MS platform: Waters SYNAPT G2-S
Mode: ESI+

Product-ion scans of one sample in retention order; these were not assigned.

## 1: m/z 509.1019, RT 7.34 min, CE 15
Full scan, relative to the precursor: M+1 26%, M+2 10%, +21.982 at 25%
up to 10%: 135.115 169.100 176.059 187.078 211.102 249.161 256.114 311.119 317.095 317.182 331.683 333.204 337.186 391.109 448.671 464.271 481.369 | 10 to 30%: 509.098 | over 70%: 337.236

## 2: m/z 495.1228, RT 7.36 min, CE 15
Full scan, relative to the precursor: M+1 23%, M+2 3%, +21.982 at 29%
up to 10%: 157.100 252.162 263.131 267.183 326.916 | 10 to 30%: 143.082 161.093 189.038 199.018 227.107 259.142 274.099 279.088 319.171 319.754 321.090 321.243 322.209 322.246 337.155 349.123 374.690 384.737 387.215 395.042 457.261 468.401 | over 70%: 319.223

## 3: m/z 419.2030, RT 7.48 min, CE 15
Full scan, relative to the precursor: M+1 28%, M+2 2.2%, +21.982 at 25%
30 to 70%: 105.071 109.101 117.073 124.123 145.097 153.107 159.117 161.097 177.129 226.084 228.961 239.115 240.882 245.754 247.165 267.206 274.115 280.754 299.164 314.111 323.267 360.212 403.168 | over 70%: 132.994 174.133 193.013 343.283 419.201

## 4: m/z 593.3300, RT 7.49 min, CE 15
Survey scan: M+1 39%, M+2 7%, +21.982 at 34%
up to 10%: 211.955 343.174 344.171 410.284 419.272 423.811 428.283 429.293 456.261 472.263 485.286 541.747 553.228 554.239 | 10 to 30%: 180.107 303.167 410.271 | 30 to 70%: 180.102 455.265 552.229 | over 70%: 454.261

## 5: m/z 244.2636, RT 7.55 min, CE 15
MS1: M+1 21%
10 to 30%: 142.079 155.082 171.091 172.846 178.077 187.141 189.061 219.122 | 30 to 70%: 114.032 117.965 128.060 200.145 | over 70%: 159.117 226.081

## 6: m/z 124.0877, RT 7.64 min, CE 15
over 70%: 124.086

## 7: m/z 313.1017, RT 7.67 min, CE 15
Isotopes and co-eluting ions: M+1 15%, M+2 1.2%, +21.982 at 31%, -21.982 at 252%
10 to 30%: 165.090 | 30 to 70%: 105.073 147.116 148.016 161.133 173.134 175.128 183.082 191.141 209.873 210.068 257.729 258.165 260.152 269.108 | over 70%: 146.080

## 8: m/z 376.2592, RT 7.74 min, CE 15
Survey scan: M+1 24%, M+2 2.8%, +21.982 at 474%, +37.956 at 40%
10 to 30%: 145.934 167.082 339.232 | 30 to 70%: 146.064 152.032 177.093 181.052 198.892 201.044 201.067 209.840 212.980 234.828 255.126 267.938 270.793 274.864 293.204 311.126 376.255 | over 70%: 209.129 338.890

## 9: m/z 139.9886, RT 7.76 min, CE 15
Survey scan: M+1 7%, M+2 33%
over 70%: 118.969

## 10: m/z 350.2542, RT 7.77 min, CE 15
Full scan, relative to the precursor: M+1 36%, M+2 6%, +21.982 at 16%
10 to 30%: 115.061 115.091 134.010 134.108 141.068 144.092 201.128 203.098 222.861 239.040 302.919 309.145 311.123 313.181 | 30 to 70%: 115.095 133.103 136.077 143.087 143.092 | over 70%: 171.118

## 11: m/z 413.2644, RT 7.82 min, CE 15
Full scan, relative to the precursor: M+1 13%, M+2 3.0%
30 to 70%: 136.120 171.117 231.136 304.166 373.144 380.755 | over 70%: 107.086 172.121 256.837 300.114 300.230 413.267

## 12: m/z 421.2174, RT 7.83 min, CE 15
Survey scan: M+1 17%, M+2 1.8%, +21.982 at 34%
30 to 70%: 121.102 144.089 149.133 151.042 155.984 185.134 198.100 201.090 225.807 240.843 244.867 252.981 314.765 414.885 419.456 | over 70%: 149.128 210.105 217.033 225.110

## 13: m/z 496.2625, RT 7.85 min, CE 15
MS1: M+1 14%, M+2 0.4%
up to 10%: 102.026 123.879 143.946 165.915 165.951 195.988 226.892 232.847 276.992 289.739 295.342 344.351 353.847 388.459 419.183 431.761 439.091 440.895 441.437 457.445 470.453 476.094 | 10 to 30%: 236.936 301.219 316.808 419.255 421.891 | over 70%: 496.261

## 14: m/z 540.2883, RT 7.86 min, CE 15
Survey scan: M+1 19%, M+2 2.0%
up to 10%: 120.115 133.035 198.868 237.893 296.203 380.748 391.181 451.132 474.160 481.234 502.451 | 10 to 30%: 201.959 206.887 272.911 285.893 301.141 319.221 337.244 363.375 372.718 429.518 453.470 468.347 482.781 483.234 497.016 499.660 | over 70%: 540.289

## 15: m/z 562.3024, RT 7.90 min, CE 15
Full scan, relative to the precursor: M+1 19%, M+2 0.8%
up to 10%: 116.991 171.100 199.094 209.250 243.119 243.128 253.109 279.154 287.152 323.303 331.166 338.019 347.162 365.734 381.033 391.192 421.895 459.409 468.978 477.495 482.270 510.264 512.205 514.024 523.264 546.949 548.713 | over 70%: 562.302

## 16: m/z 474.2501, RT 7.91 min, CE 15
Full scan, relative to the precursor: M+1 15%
up to 10%: 117.960 121.067 126.056 135.080 142.940 210.115 243.117 247.141 271.157 279.863 287.140 289.150 301.164 301.217 303.141 324.833 333.173 343.777 360.205 366.788 374.804 383.273 419.220 419.227 456.122 457.154 469.427 | over 70%: 474.251

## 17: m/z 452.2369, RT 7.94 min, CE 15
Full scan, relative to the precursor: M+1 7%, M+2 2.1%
up to 10%: 105.069 180.891 195.131 253.120 259.153 275.898 294.833 347.168 347.905 351.962 366.653 372.089 378.175 416.676 | 10 to 30%: 133.866 137.871 175.919 196.009 219.977 270.246 274.141 387.198 398.796 434.327 447.520 | over 70%: 452.235

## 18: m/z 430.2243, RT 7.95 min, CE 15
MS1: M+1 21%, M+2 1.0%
30 to 70%: 159.047 184.887 254.247 255.248 262.020 364.951 375.233 382.113 401.176 430.227 | over 70%: 222.838 323.669 326.936 402.025

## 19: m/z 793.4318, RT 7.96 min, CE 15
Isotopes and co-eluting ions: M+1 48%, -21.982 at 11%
10 to 30%: 571.339 596.284 626.667 718.009 751.406 756.311 | 30 to 70%: 210.046 277.760 315.072 356.369 356.715 441.800 447.250 449.931 460.197 513.858 538.091 538.674 602.653 605.101 621.330 650.964 663.620 665.621 735.596 756.270 | over 70%: 611.105 793.424

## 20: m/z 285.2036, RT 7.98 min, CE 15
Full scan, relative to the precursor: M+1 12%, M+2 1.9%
10 to 30%: 107.049 115.873 156.079 165.072 171.124 174.861 177.952 183.943 186.057 201.807 202.023 209.008 214.032 217.111 225.785 226.074 229.857 240.975 241.151 244.848 245.305 251.141 251.920 252.824 258.861 279.270 283.317 | over 70%: 285.203

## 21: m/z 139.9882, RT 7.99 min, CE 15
10 to 30%: 132.885 | 30 to 70%: 126.092 | over 70%: 111.754 125.506

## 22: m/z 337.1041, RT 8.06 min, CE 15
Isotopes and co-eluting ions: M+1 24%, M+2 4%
10 to 30%: 104.886 104.984 110.983 132.966 164.927 196.161 200.248 207.774 220.031 229.967 236.849 249.081 265.047 276.243 283.166 285.845 288.319 293.085 308.930 314.322 331.047 | 30 to 70%: 208.090 220.163 222.282 237.119 291.270 292.345 | over 70%: 337.102

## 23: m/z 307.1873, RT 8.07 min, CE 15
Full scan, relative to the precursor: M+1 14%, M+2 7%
10 to 30%: 177.992 179.812 200.018 228.887 250.896 251.951 262.111 267.056 | 30 to 70%: 109.103 144.085 167.086 264.169 264.999 293.050 307.185 307.191 | over 70%: 155.086 223.903

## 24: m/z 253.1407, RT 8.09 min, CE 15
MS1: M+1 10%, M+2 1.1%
30 to 70%: 156.995 175.211 180.177 184.112 185.098 | over 70%: 206.058 229.092 237.115

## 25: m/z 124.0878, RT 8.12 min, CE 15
30 to 70%: 105.076 112.980 121.981 | over 70%: 124.086

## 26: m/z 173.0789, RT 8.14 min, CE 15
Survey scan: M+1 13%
30 to 70%: 127.121 131.047 | over 70%: 145.062 158.085

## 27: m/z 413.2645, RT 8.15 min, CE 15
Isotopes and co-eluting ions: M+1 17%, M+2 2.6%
10 to 30%: 339.261 | 30 to 70%: 112.994 158.996 189.160 268.222 273.066 345.208 356.142 365.166 369.153 374.184 394.279 | over 70%: 268.925 289.765 330.848 333.832 339.268 353.082 391.177

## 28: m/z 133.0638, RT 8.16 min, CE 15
30 to 70%: 117.961 | over 70%: 103.944

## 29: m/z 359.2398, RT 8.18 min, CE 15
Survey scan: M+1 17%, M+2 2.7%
up to 10%: 121.916 141.019 152.054 189.991 232.786 234.283 263.151 268.031 276.062 297.738 307.764 309.337 319.154 319.888 349.817 | over 70%: 359.240

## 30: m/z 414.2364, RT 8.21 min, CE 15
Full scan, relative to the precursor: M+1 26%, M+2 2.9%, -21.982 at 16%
30 to 70%: 175.147 189.014 197.008 224.014 250.089 269.155 269.250 334.132 341.285 360.252 | over 70%: 107.084 174.994 325.160 414.241

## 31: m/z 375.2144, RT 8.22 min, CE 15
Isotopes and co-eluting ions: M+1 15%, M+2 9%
30 to 70%: 164.924 173.939 215.057 331.167 360.078 | over 70%: 163.889 237.115 255.234 260.107 295.196

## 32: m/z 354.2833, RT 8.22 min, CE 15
10 to 30%: 120.884 | 30 to 70%: 103.077 106.960 114.090 213.168 255.213 269.054 273.117 286.156 | over 70%: 140.961

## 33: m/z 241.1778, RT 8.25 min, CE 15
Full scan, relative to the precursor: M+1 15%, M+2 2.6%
10 to 30%: 111.093 172.791 | 30 to 70%: 109.952 109.980 120.040 128.163 128.952 139.864 144.967 145.966 148.092 160.186 161.020 172.905 183.877 185.110 190.798 195.071 215.061 223.024 223.223 225.010 225.192 225.830 226.774 237.128 | over 70%: 137.012 183.218

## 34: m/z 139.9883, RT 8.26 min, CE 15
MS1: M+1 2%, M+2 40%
30 to 70%: 108.565 | over 70%: 111.324 115.058 127.694

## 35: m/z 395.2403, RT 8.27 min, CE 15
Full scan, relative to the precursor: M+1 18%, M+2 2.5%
10 to 30%: 140.069 160.120 194.001 204.111 223.145 229.861 263.116 268.144 316.754 344.808 381.183 388.065 395.241 | 30 to 70%: 350.912 | over 70%: 322.313 340.088

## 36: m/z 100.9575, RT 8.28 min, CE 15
over 70%: 100.051

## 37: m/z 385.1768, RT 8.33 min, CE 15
10 to 30%: 385.171 | 30 to 70%: 156.045 177.914 185.166 199.115 212.846 215.166 217.845 237.984 252.956 267.278 286.216 340.207 366.219 381.219 | over 70%: 202.881 260.832 385.181

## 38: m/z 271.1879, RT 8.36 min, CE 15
30 to 70%: 100.077 127.058 130.067 170.938 180.079 187.117 193.072 193.980 198.103 | over 70%: 132.047 135.079 179.088 221.134 230.140

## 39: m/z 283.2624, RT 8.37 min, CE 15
10 to 30%: 168.001 175.077 204.984 210.130 261.749 | 30 to 70%: 107.069 134.098 156.174 172.872 | over 70%: 283.265

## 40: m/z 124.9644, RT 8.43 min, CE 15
over 70%: 113.875

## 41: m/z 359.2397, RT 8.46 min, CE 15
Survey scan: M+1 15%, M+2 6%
up to 10%: 114.045 115.144 119.089 175.047 185.070 204.014 212.043 213.241 252.233 253.155 267.290 286.130 309.224 322.272 | 10 to 30%: 254.320 | over 70%: 359.241

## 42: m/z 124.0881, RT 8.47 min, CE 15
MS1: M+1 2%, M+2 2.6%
over 70%: 124.059

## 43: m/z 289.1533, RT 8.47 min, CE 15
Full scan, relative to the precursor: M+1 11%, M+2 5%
30 to 70%: 106.066 147.057 149.083 175.070 184.124 186.012 204.084 213.057 229.840 247.033 282.967 | over 70%: 144.081 145.008 160.079 164.927 228.779 249.112 267.054

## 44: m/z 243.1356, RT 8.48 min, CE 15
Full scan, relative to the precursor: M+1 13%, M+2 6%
30 to 70%: 111.961 124.087 133.087 165.115 199.197 200.081 | over 70%: 132.102 228.079

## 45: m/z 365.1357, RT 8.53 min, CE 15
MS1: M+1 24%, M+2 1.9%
10 to 30%: 129.930 133.937 143.138 158.109 182.970 191.103 206.107 210.800 228.987 243.733 245.240 264.300 269.157 273.059 288.854 291.975 295.778 296.927 303.278 319.936 347.342 347.805 | 30 to 70%: 162.939 206.220 240.238 287.770 360.957 | over 70%: 365.135

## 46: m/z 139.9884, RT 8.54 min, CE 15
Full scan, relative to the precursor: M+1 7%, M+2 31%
over 70%: 122.714

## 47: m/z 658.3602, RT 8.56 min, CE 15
up to 10%: 217.081 243.122 249.021 271.165 291.805 315.181 324.153 347.178 359.201 405.723 436.942 454.134 471.737 475.023 485.268 493.353 494.567 541.768 554.933 561.332 569.011 589.851 592.316 595.327 595.904 601.160 606.328 | over 70%: 658.359

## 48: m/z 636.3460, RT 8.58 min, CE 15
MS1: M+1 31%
up to 10%: 194.239 242.775 263.315 274.905 280.762 294.335 315.177 322.116 322.991 329.804 361.181 400.005 442.121 445.871 455.520 458.032 469.462 477.924 482.799 497.761 504.773 507.285 510.725 595.340 600.425 611.325 621.898 | over 70%: 636.345

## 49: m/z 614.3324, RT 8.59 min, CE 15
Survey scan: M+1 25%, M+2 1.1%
up to 10%: 119.905 183.100 193.117 287.144 309.793 331.178 332.172 359.203 361.185 370.420 381.108 404.787 407.149 434.698 441.734 442.245 449.741 461.853 464.251 494.788 567.297 569.936 572.825 584.397 588.672 604.723 612.040 | over 70%: 614.333

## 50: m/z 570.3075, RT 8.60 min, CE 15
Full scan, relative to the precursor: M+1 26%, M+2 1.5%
up to 10%: 155.067 156.070 199.094 229.137 243.126 266.908 300.973 303.140 331.166 331.674 397.706 416.420 435.230 464.252 474.962 479.252 507.984 523.255 523.266 524.273 534.068 545.906 551.302 551.311 552.311 562.495 563.196 | over 70%: 570.307

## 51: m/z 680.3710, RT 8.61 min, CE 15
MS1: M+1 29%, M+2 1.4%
30 to 70%: 199.829 264.043 288.922 302.898 380.348 422.924 442.213 498.887 505.771 535.316 543.753 546.846 559.946 588.141 613.211 614.335 615.334 625.800 637.396 646.325 680.380 | over 70%: 275.091 360.300 513.226 545.755 554.113 637.355 658.037
